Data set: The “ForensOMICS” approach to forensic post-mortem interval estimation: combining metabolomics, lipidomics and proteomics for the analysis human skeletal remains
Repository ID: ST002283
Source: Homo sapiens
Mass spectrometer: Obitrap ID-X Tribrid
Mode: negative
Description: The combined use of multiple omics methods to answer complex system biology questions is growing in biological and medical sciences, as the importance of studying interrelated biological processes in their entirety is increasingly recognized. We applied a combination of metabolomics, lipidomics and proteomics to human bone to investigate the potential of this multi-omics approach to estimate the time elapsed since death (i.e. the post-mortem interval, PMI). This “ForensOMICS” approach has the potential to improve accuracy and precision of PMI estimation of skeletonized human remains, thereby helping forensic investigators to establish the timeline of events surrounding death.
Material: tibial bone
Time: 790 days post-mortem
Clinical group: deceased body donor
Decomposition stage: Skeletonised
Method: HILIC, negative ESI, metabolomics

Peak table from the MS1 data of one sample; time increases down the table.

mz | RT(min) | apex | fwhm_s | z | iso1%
787.078 | 1.81 | 4.8e4 | 8 | - | -
585.360 | 1.81 | 4.7e4 | 7 | - | -
441.233 | 1.81 | 4.2e4 | 8 | - | -
855.064 | 1.81 | 3.6e4 | 6 | - | -
425.238 | 1.81 | 3.4e4 | 7 | - | -
530.318 | 1.81 | 2.9e4 | 5 | - | -
522.912 | 1.81 | 2.7e4 | 6 | - | -
792.857 | 1.82 | 1.0e5 | 8 | - | -
651.103 | 1.82 | 9.6e4 | 5 | - | -
387.259 | 1.82 | 9.5e4 | 8 | - | -
443.285 | 1.82 | 9.4e4 | 6 | - | -
353.199 | 1.82 | 9.0e4 | 8 | 1 | 35
433.126 | 1.82 | 9.0e4 | 7 | - | -
655.365 | 1.82 | 8.8e4 | 7 | - | -
719.090 | 1.82 | 7.5e4 | 8 | - | -
472.312 | 1.82 | 7.4e4 | 7 | - | -
603.258 | 1.82 | 7.3e4 | 6 | - | -
458.878 | 1.82 | 6.8e4 | 5 | - | -
449.212 | 1.82 | 6.2e4 | 9 | - | -
526.865 | 1.82 | 5.8e4 | 9 | - | -
498.291 | 1.82 | 5.6e4 | 9 | - | -
610.353 | 1.82 | 5.4e4 | 7 | - | -
682.412 | 1.82 | 5.1e4 | 7 | - | -
650.268 | 1.82 | 4.9e4 | 5 | - | -
470.296 | 1.82 | 4.8e4 | 6 | - | -
860.844 | 1.82 | 4.6e4 | 9 | - | -
876.818 | 1.82 | 4.4e4 | 6 | - | -
457.265 | 1.82 | 3.9e4 | 7 | - | -
361.163 | 1.82 | 3.6e4 | 8 | - | -
358.197 | 1.82 | 3.4e4 | 10 | - | -
540.308 | 1.82 | 3.3e4 | 6 | - | -
485.276 | 1.82 | 3.2e4 | 9 | - | -
517.199 | 1.82 | 3.2e4 | 5 | - | -
445.045 | 1.82 | 3.0e4 | 5 | - | -
379.209 | 1.83 | 1.1e5 | 5 | - | -
443.249 | 1.83 | 6.4e4 | 8 | - | -
582.322 | 1.83 | 6.1e4 | 10 | - | -
662.837 | 1.83 | 4.6e4 | 8 | - | -
397.280 | 1.83 | 4.2e4 | 5 | - | -
866.798 | 1.83 | 3.9e4 | 8 | - | -
637.087 | 1.83 | 3.3e4 | 4 | - | -
623.342 | 1.83 | 3.2e4 | 4 | - | -
463.115 | 1.83 | 3.0e4 | 5 | - | -
571.344 | 1.83 | 2.7e4 | 5 | - | -
369.249 | 1.84 | 9.8e4 | 8 | - | -
698.409 | 1.84 | 9.2e4 | 10 | - | -
559.022 | 1.84 | 8.8e4 | 6 | - | -
427.254 | 1.84 | 8.5e4 | 8 | - | -
385.244 | 1.84 | 8.3e4 | 6 | - | -
358.992 | 1.84 | 7.9e4 | 8 | - | -
712.422 | 1.84 | 7.1e4 | 7 | 1 | 61
442.265 | 1.84 | 6.1e4 | 10 | - | -
374.905 | 1.84 | 6.0e4 | 11 | - | -
596.335 | 1.84 | 5.8e4 | 6 | - | -
442.892 | 1.84 | 5.4e4 | 12 | - | -
373.244 | 1.84 | 5.3e4 | 7 | - | -
464.327 | 1.84 | 5.2e4 | 11 | - | -
625.362 | 1.84 | 4.4e4 | 5 | - | -
395.128 | 1.84 | 4.2e4 | 5 | - | -
515.181 | 1.84 | 4.2e4 | 5 | - | -
684.397 | 1.84 | 3.5e4 | 9 | - | -
623.450 | 1.84 | 3.4e4 | 17 | - | -
401.923 | 1.84 | 3.4e4 | 7 | - | -
377.233 | 1.84 | 3.3e4 | 9 | - | -
437.059 | 1.84 | 3.2e4 | 6 | - | -
469.912 | 1.84 | 3.0e4 | 10 | - | -
408.272 | 1.84 | 2.4e4 | 11 | - | -
382.229 | 1.84 | 2.3e4 | 8 | - | -
565.334 | 1.85 | 7.7e4 | 8 | - | -
377.002 | 1.85 | 6.8e4 | 9 | - | -
390.890 | 1.85 | 6.3e4 | 11 | - | -
425.275 | 1.85 | 5.7e4 | 7 | - | -
738.400 | 1.85 | 5.3e4 | 6 | - | -
455.285 | 1.85 | 5.1e4 | 5 | - | -
717.365 | 1.85 | 4.7e4 | 7 | - | -
659.351 | 1.85 | 4.5e4 | 9 | - | -
646.854 | 1.85 | 4.4e4 | 11 | - | -
447.196 | 1.85 | 3.9e4 | 6 | - | -
429.270 | 1.85 | 3.8e4 | 4 | - | -
484.869 | 1.85 | 3.6e4 | 6 | - | -
486.292 | 1.85 | 3.5e4 | 9 | - | -
468.281 | 1.85 | 3.3e4 | 7 | - | -
372.212 | 1.85 | 3.0e4 | 7 | - | -
489.212 | 1.85 | 2.5e4 | 6 | - | -
433.257 | 1.85 | 2.4e4 | 4 | - | -
740.843 | 1.86 | 9.4e4 | 8 | - | -
578.866 | 1.86 | 6.4e4 | 10 | - | -
423.007 | 1.86 | 6.0e4 | 9 | - | -
535.364 | 1.86 | 6.0e4 | 11 | 1 | 45
726.438 | 1.86 | 5.6e4 | 11 | - | -
462.328 | 1.86 | 4.3e4 | 4 | - | -
798.811 | 1.86 | 3.6e4 | 8 | - | -
666.840 | 1.86 | 3.5e4 | 7 | - | -
508.275 | 1.86 | 3.5e4 | 6 | - | -
678.813 | 1.86 | 3.0e4 | 6 | - | -
384.260 | 1.86 | 2.7e4 | 4 | - | -
482.296 | 1.86 | 2.4e4 | 6 | - | -
458.158 | 1.86 | 2.2e4 | 3 | - | -
406.269 | 1.86 | 2.2e4 | 12 | - | -
363.214 | 1.87 | 7.3e4 | 12 | - | -
375.041 | 1.87 | 5.9e4 | 9 | - | -
493.317 | 1.87 | 5.5e4 | 11 | - | -
480.280 | 1.87 | 4.8e4 | 9 | - | -
730.823 | 1.87 | 4.4e4 | 9 | - | -
620.843 | 1.87 | 4.0e4 | 8 | - | -
530.865 | 1.87 | 3.5e4 | 8 | - | -
599.091 | 1.87 | 3.4e4 | 4 | - | -
441.999 | 1.87 | 3.2e4 | 2 | - | -
431.201 | 1.87 | 3.0e4 | 8 | - | -
462.878 | 1.87 | 2.9e4 | 8 | - | -
756.818 | 1.87 | 2.8e4 | 5 | - | -
649.265 | 1.88 | 9.4e4 | 8 | - | -
582.878 | 1.88 | 9.0e4 | 12 | - | -
808.830 | 1.88 | 7.1e4 | 8 | - | -
415.290 | 1.88 | 6.1e4 | 7 | - | -
683.396 | 1.88 | 6.0e4 | 8 | - | -
623.375 | 1.88 | 5.7e4 | 11 | - | -
510.879 | 1.88 | 5.3e4 | 11 | - | -
552.856 | 1.88 | 4.7e4 | 7 | - | -
718.389 | 1.88 | 4.1e4 | 5 | - | -
594.850 | 1.88 | 3.8e4 | 8 | - | -
598.852 | 1.88 | 3.5e4 | 9 | - | -
501.285 | 1.88 | 3.5e4 | 6 | - | -
650.865 | 1.89 | 8.2e4 | 10 | - | -
397.224 | 1.89 | 7.0e4 | 9 | - | -
784.389 | 1.90 | 6.7e4 | 7 | - | -
740.454 | 1.90 | 5.1e4 | 8 | 1 | 48
869.081 | 1.90 | 5.0e4 | 7 | - | -
467.263 | 1.90 | 3.5e4 | 10 | - | -
413.275 | 1.90 | 3.0e4 | 6 | - | -
687.405 | 1.90 | 2.7e4 | 4 | - | -
612.373 | 1.90 | 2.7e4 | 5 | - | -
733.106 | 1.90 | 7.1e4 | 6 | - | -
409.144 | 1.90 | 3.6e4 | 4 | - | -
749.079 | 1.90 | 3.1e4 | 6 | - | -
417.218 | 1.90 | 3.0e4 | 6 | - | -
451.020 | 1.90 | 3.0e4 | 12 | - | -
665.119 | 1.91 | 8.8e4 | 5 | 1 | 34
684.427 | 1.91 | 6.2e4 | 10 | 1 | 37
801.093 | 1.91 | 5.7e4 | 5 | - | -
766.430 | 1.91 | 5.3e4 | 7 | - | -
651.375 | 1.91 | 4.2e4 | 4 | - | -
359.185 | 1.91 | 3.8e4 | 8 | - | -
710.444 | 1.91 | 3.8e4 | 7 | - | -
771.543 | 1.91 | 3.6e4 | 6 | 1 | 63
681.093 | 1.91 | 3.4e4 | 7 | - | -
434.010 | 1.91 | 3.2e4 | 11 | - | -
477.131 | 1.91 | 3.2e4 | 6 | - | -
624.319 | 1.91 | 2.9e4 | 6 | - | -
729.497 | 1.91 | 2.8e4 | 4 | - | -
395.052 | 1.91 | 2.7e4 | 5 | - | -
791.264 | 1.91 | 2.2e4 | 4 | - | -
657.457 | 1.92 | 9.6e4 | 6 | 1 | 45
511.078 | 1.92 | 9.1e4 | 7 | 1 | 38
639.403 | 1.92 | 7.6e4 | 9 | 1 | 42
746.420 | 1.92 | 5.2e4 | 5 | - | -
543.221 | 1.92 | 3.5e4 | 3 | - | -
545.119 | 1.92 | 3.4e4 | 4 | - | -
410.160 | 1.92 | 3.3e4 | 5 | - | -
625.323 | 1.92 | 3.3e4 | 4 | - | -
785.391 | 1.92 | 3.2e4 | 5 | - | -
737.454 | 1.92 | 2.9e4 | 6 | - | -
613.105 | 1.92 | 2.6e4 | 8 | - | -
483.275 | 1.92 | 2.6e4 | 7 | - | -
445.131 | 1.92 | 2.6e4 | 4 | - | -
528.068 | 1.92 | 2.5e4 | 6 | - | -
509.007 | 1.92 | 2.4e4 | 12 | - | -
523.127 | 1.92 | 2.2e4 | 5 | - | -
651.406 | 1.93 | 1.0e5 | 5 | 1 | 41
559.345 | 1.93 | 5.0e4 | 8 | - | -
405.087 | 1.93 | 4.7e4 | 6 | - | -
355.174 | 1.93 | 3.8e4 | 7 | - | -
978.628 | 1.93 | 3.5e4 | 3 | - | -
579.066 | 1.93 | 3.3e4 | 8 | - | -
625.055 | 1.93 | 3.3e4 | 5 | - | -
431.218 | 1.93 | 3.2e4 | 3 | - | -
674.399 | 1.93 | 2.6e4 | 5 | - | -
678.412 | 1.93 | 2.6e4 | 8 | - | -
510.233 | 1.93 | 2.5e4 | 5 | - | -
474.851 | 1.93 | 2.4e4 | 4 | - | -
569.191 | 1.93 | 2.4e4 | 7 | - | -
375.023 | 1.94 | 6.1e4 | 14 | 1 | 28
389.075 | 1.94 | 6.0e4 | 6 | 1 | 41
435.080 | 1.94 | 4.6e4 | 5 | - | -
687.381 | 1.94 | 4.6e4 | 5 | - | -
383.143 | 1.94 | 2.5e4 | 7 | - | -
689.386 | 1.94 | 2.4e4 | 10 | - | -
580.067 | 1.94 | 2.1e4 | 5 | - | -
497.216 | 1.95 | 4.5e4 | 7 | - | -
517.221 | 1.95 | 4.3e4 | 6 | - | -
450.924 | 1.95 | 3.4e4 | 4 | - | -
677.409 | 1.96 | 5.9e4 | 6 | - | -
475.173 | 1.97 | 8.1e4 | 6 | 1 | 31
433.010 | 1.97 | 8.1e4 | 15 | - | -
715.433 | 1.97 | 7.7e4 | 7 | - | -
387.285 | 1.97 | 6.9e4 | 4 | - | -
433.216 | 1.97 | 6.7e4 | 10 | - | -
456.342 | 1.97 | 5.1e4 | 7 | - | -
543.160 | 1.97 | 4.8e4 | 7 | - | -
498.026 | 1.97 | 4.2e4 | 8 | - | -
732.437 | 1.97 | 3.7e4 | 9 | - | -
611.147 | 1.97 | 3.4e4 | 5 | - | -
493.068 | 1.97 | 3.1e4 | 11 | - | -
645.151 | 1.97 | 2.9e4 | 7 | - | -
638.334 | 1.97 | 2.6e4 | 5 | - | -
723.155 | 1.97 | 2.4e4 | 5 | - | -
671.472 | 1.98 | 1.0e5 | 5 | 1 | 46
507.029 | 1.98 | 9.9e4 | 13 | - | -
421.028 | 1.98 | 9.1e4 | 6 | 1 | 31
553.329 | 1.98 | 8.6e4 | 5 | 1 | 40
952.702 | 1.98 | 6.7e4 | 3 | 1 | 48
357.012 | 1.98 | 5.6e4 | 7 | - | -
373.201 | 1.98 | 4.1e4 | 9 | - | -
556.992 | 1.98 | 4.0e4 | 7 | - | -
365.216 | 1.98 | 4.0e4 | 7 | - | -
785.558 | 1.98 | 3.8e4 | 5 | - | -
596.378 | 1.98 | 3.7e4 | 12 | - | -
597.079 | 1.98 | 3.6e4 | 5 | - | -
499.024 | 1.98 | 3.5e4 | 8 | - | -
775.168 | 1.98 | 3.5e4 | 7 | - | -
509.027 | 1.98 | 3.5e4 | 13 | - | -
647.431 | 1.98 | 3.4e4 | 3 | - | -
627.500 | 1.98 | 3.2e4 | 12 | - | -
515.300 | 1.98 | 3.2e4 | 5 | - | -
843.154 | 1.98 | 3.1e4 | 4 | - | -
365.268 | 1.98 | 3.1e4 | 4 | - | -
540.092 | 1.98 | 3.1e4 | 4 | - | -
773.376 | 1.98 | 3.0e4 | 8 | - | -
744.605 | 1.98 | 2.9e4 | 7 | - | -
479.206 | 1.98 | 2.7e4 | 6 | - | -
992.643 | 1.98 | 2.6e4 | 5 | - | -
517.298 | 1.98 | 2.6e4 | 8 | - | -
424.175 | 1.98 | 2.3e4 | 5 | - | -
505.271 | 1.98 | 2.3e4 | 5 | - | -
707.181 | 1.99 | 7.7e4 | 7 | - | -
539.091 | 1.99 | 4.9e4 | 5 | - | -
729.434 | 1.99 | 4.1e4 | 5 | - | -
587.181 | 1.99 | 3.6e4 | 10 | - | -
542.419 | 1.99 | 3.4e4 | 3 | - | -
645.509 | 1.99 | 2.7e4 | 11 | - | -
655.168 | 1.99 | 2.6e4 | 5 | - | -
591.462 | 1.99 | 2.6e4 | 5 | - | -
565.014 | 1.99 | 2.5e4 | 8 | - | -
459.147 | 1.99 | 2.5e4 | 6 | - | -
429.323 | 1.99 | 2.2e4 | 7 | - | -
482.292 | 2.00 | 3.7e4 | 14 | - | -
699.073 | 2.00 | 3.7e4 | 6 | - | -
557.262 | 2.00 | 3.6e4 | 4 | - | -
656.066 | 2.00 | 3.2e4 | 18 | - | -
769.151 | 2.00 | 2.9e4 | 6 | - | -
524.248 | 2.00 | 2.6e4 | 5 | - | -
618.352 | 2.00 | 2.2e4 | 9 | - | -
415.268 | 2.00 | 2.2e4 | 9 | - | -
497.026 | 2.01 | 1.1e5 | 8 | - | -
605.479 | 2.01 | 8.7e4 | 7 | 1 | 39
613.502 | 2.01 | 4.5e4 | 5 | - | -
575.067 | 2.01 | 4.5e4 | 6 | - | -
519.194 | 2.01 | 4.4e4 | 13 | - | -
366.233 | 2.01 | 3.6e4 | 9 | - | -
839.357 | 2.01 | 3.5e4 | 4 | - | -
617.474 | 2.01 | 2.9e4 | 8 | - | -
823.451 | 2.01 | 2.7e4 | 4 | - | -
559.331 | 2.01 | 2.7e4 | 5 | - | -
577.065 | 2.01 | 2.5e4 | 4 | - | -
625.260 | 2.01 | 2.5e4 | 14 | - | -
480.995 | 2.01 | 2.3e4 | 4 | - | -
594.478 | 2.01 | 2.1e4 | 6 | - | -
509.099 | 2.02 | 1.1e5 | 6 | 1 | 39
661.446 | 2.02 | 1.0e5 | 5 | 1 | 48
781.456 | 2.02 | 8.3e4 | 6 | - | -
630.519 | 2.02 | 6.2e4 | 12 | - | -
687.476 | 2.02 | 5.8e4 | 11 | 1 | 46
625.466 | 2.02 | 4.9e4 | 9 | - | -
673.310 | 2.02 | 4.6e4 | 5 | - | -
653.084 | 2.02 | 4.3e4 | 6 | - | -
576.323 | 2.02 | 4.0e4 | 6 | - | -
602.086 | 2.02 | 3.9e4 | 6 | - | -
813.593 | 2.02 | 3.5e4 | 5 | - | -
510.305 | 2.02 | 3.4e4 | 9 | - | -
566.193 | 2.02 | 3.2e4 | 13 | - | -
505.050 | 2.02 | 3.1e4 | 14 | - | -
599.291 | 2.02 | 2.5e4 | 3 | - | -
417.209 | 2.02 | 2.5e4 | 4 | - | -
486.314 | 2.02 | 2.4e4 | 4 | - | -
445.083 | 2.03 | 1.0e5 | 6 | 1 | 29
463.093 | 2.03 | 8.3e4 | 5 | 1 | 34
620.495 | 2.03 | 7.4e4 | 9 | - | -
743.602 | 2.03 | 5.4e4 | 14 | - | -
961.441 | 2.03 | 4.8e4 | 5 | 1 | 56
525.377 | 2.03 | 3.7e4 | 5 | - | -
583.046 | 2.03 | 3.5e4 | 8 | - | -
485.067 | 2.03 | 2.7e4 | 4 | - | -
377.235 | 2.03 | 2.4e4 | 14 | - | -
512.176 | 2.03 | 2.1e4 | 11 | - | -
869.269 | 2.04 | 1.1e5 | 6 | 1 | 45
465.054 | 2.04 | 8.6e4 | 5 | - | -
451.206 | 2.04 | 8.0e4 | 11 | - | -
469.351 | 2.04 | 5.2e4 | 7 | - | -
582.048 | 2.04 | 4.6e4 | 9 | - | -
600.397 | 2.04 | 4.5e4 | 13 | - | -
510.983 | 2.04 | 3.9e4 | 7 | - | -
549.304 | 2.04 | 3.5e4 | 5 | - | -
1147.714 | 2.04 | 3.4e4 | 10 | - | -
755.464 | 2.04 | 3.4e4 | 9 | - | -
919.640 | 2.04 | 3.3e4 | 6 | - | -
640.197 | 2.04 | 3.2e4 | 15 | - | -
395.315 | 2.04 | 3.1e4 | 9 | - | -
619.404 | 2.04 | 2.8e4 | 6 | - | -
411.252 | 2.04 | 2.6e4 | 11 | - | -
899.410 | 2.04 | 2.5e4 | 5 | - | -
576.068 | 2.04 | 2.2e4 | 4 | - | -
425.256 | 2.05 | 9.1e4 | 5 | 1 | 22
831.423 | 2.05 | 5.5e4 | 9 | - | -
437.238 | 2.05 | 5.1e4 | 10 | - | -
615.351 | 2.05 | 4.5e4 | 9 | - | -
658.331 | 2.05 | 4.3e4 | 5 | 1 | 62
604.981 | 2.05 | 4.0e4 | 5 | - | -
701.555 | 2.05 | 3.6e4 | 12 | - | -
494.150 | 2.05 | 3.5e4 | 16 | - | -
641.474 | 2.05 | 2.8e4 | 9 | - | -
419.280 | 2.05 | 2.2e4 | 7 | - | -
456.277 | 2.05 | 2.1e4 | 9 | - | -
353.214 | 2.06 | 8.4e4 | 12 | - | -
893.453 | 2.06 | 6.7e4 | 12 | - | -
463.288 | 2.06 | 5.5e4 | 10 | - | -
572.210 | 2.06 | 4.9e4 | 13 | - | -
365.144 | 2.06 | 4.5e4 | 7 | - | -
728.987 | 2.06 | 4.0e4 | 3 | - | -
849.482 | 2.06 | 4.0e4 | 7 | - | -
541.268 | 2.06 | 3.7e4 | 5 | - | -
782.461 | 2.06 | 3.5e4 | 5 | - | -
593.475 | 2.06 | 3.4e4 | 10 | - | -
397.331 | 2.06 | 3.0e4 | 19 | - | -
778.432 | 2.06 | 2.5e4 | 6 | - | -
771.531 | 2.06 | 2.5e4 | 3 | - | -
761.578 | 2.06 | 2.5e4 | 5 | - | -
772.414 | 2.06 | 2.4e4 | 3 | - | -
433.278 | 2.06 | 2.2e4 | 7 | - | -
750.449 | 2.06 | 2.1e4 | 5 | - | -
571.492 | 2.07 | 1.1e5 | 6 | 1 | 43
381.245 | 2.07 | 1.1e5 | 7 | 1 | 40
581.047 | 2.07 | 8.8e4 | 10 | - | -
805.554 | 2.07 | 7.8e4 | 5 | 1 | 64
795.529 | 2.07 | 7.5e4 | 5 | - | -
445.294 | 2.07 | 7.2e4 | 8 | 1 | 33
526.355 | 2.07 | 6.0e4 | 12 | - | -
430.219 | 2.07 | 5.3e4 | 7 | - | -
747.451 | 2.07 | 5.1e4 | 9 | 1 | 46
487.306 | 2.07 | 4.3e4 | 8 | - | -
508.029 | 2.07 | 4.2e4 | 12 | - | -
431.031 | 2.07 | 4.1e4 | 8 | - | -
603.500 | 2.07 | 4.0e4 | 9 | - | -
406.256 | 2.07 | 3.8e4 | 8 | - | -
638.485 | 2.07 | 3.7e4 | 10 | - | -
354.217 | 2.07 | 3.5e4 | 9 | - | -
651.503 | 2.07 | 3.4e4 | 8 | - | -
498.206 | 2.07 | 3.4e4 | 13 | - | -
815.437 | 2.07 | 3.0e4 | 10 | - | -
656.532 | 2.07 | 2.8e4 | 10 | - | -
477.321 | 2.07 | 2.7e4 | 22 | - | -
499.232 | 2.07 | 2.5e4 | 5 | - | -
586.445 | 2.07 | 2.5e4 | 5 | - | -
443.147 | 2.07 | 2.3e4 | 5 | - | -
465.285 | 2.07 | 2.2e4 | 3 | - | -
512.339 | 2.07 | 2.1e4 | 5 | - | -
763.436 | 2.08 | 1.1e5 | 9 | 1 | 55
417.299 | 2.08 | 8.9e4 | 6 | 1 | 39
385.310 | 2.08 | 7.5e4 | 5 | 1 | 33
553.125 | 2.08 | 6.6e4 | 4 | 1 | 54
419.206 | 2.08 | 6.4e4 | 7 | - | -
675.557 | 2.08 | 6.3e4 | 11 | - | -
493.191 | 2.08 | 5.5e4 | 12 | - | -
1085.682 | 2.08 | 5.1e4 | 7 | 1 | 65
680.467 | 2.08 | 5.0e4 | 7 | - | -
469.282 | 2.08 | 4.5e4 | 5 | - | -
368.278 | 2.08 | 3.5e4 | 4 | - | -
798.570 | 2.08 | 3.5e4 | 9 | - | -
599.580 | 2.08 | 3.3e4 | 3 | - | -
520.210 | 2.08 | 3.1e4 | 11 | - | -
783.467 | 2.08 | 3.0e4 | 7 | - | -
659.528 | 2.08 | 3.0e4 | 10 | - | -
941.737 | 2.08 | 2.6e4 | 6 | - | -
1071.696 | 2.08 | 2.4e4 | 6 | - | -
593.439 | 2.08 | 2.3e4 | 8 | - | -
1079.726 | 2.09 | 6.7e4 | 7 | 1 | 74
826.470 | 2.09 | 6.5e4 | 8 | - | -
632.000 | 2.09 | 5.8e4 | 8 | - | -
705.466 | 2.09 | 5.8e4 | 7 | - | -
419.217 | 2.09 | 5.4e4 | 5 | - | -
706.480 | 2.09 | 4.5e4 | 5 | - | -
1073.713 | 2.09 | 4.3e4 | 8 | - | -
659.563 | 2.09 | 3.9e4 | 8 | - | -
445.147 | 2.09 | 3.7e4 | 7 | - | -
894.457 | 2.09 | 3.5e4 | 11 | - | -
513.308 | 2.09 | 3.3e4 | 6 | - | -
733.414 | 2.09 | 3.2e4 | 5 | - | -
803.474 | 2.09 | 2.8e4 | 6 | - | -
387.217 | 2.09 | 2.8e4 | 10 | - | -
1148.718 | 2.09 | 2.6e4 | 8 | - | -
702.558 | 2.09 | 2.6e4 | 9 | - | -
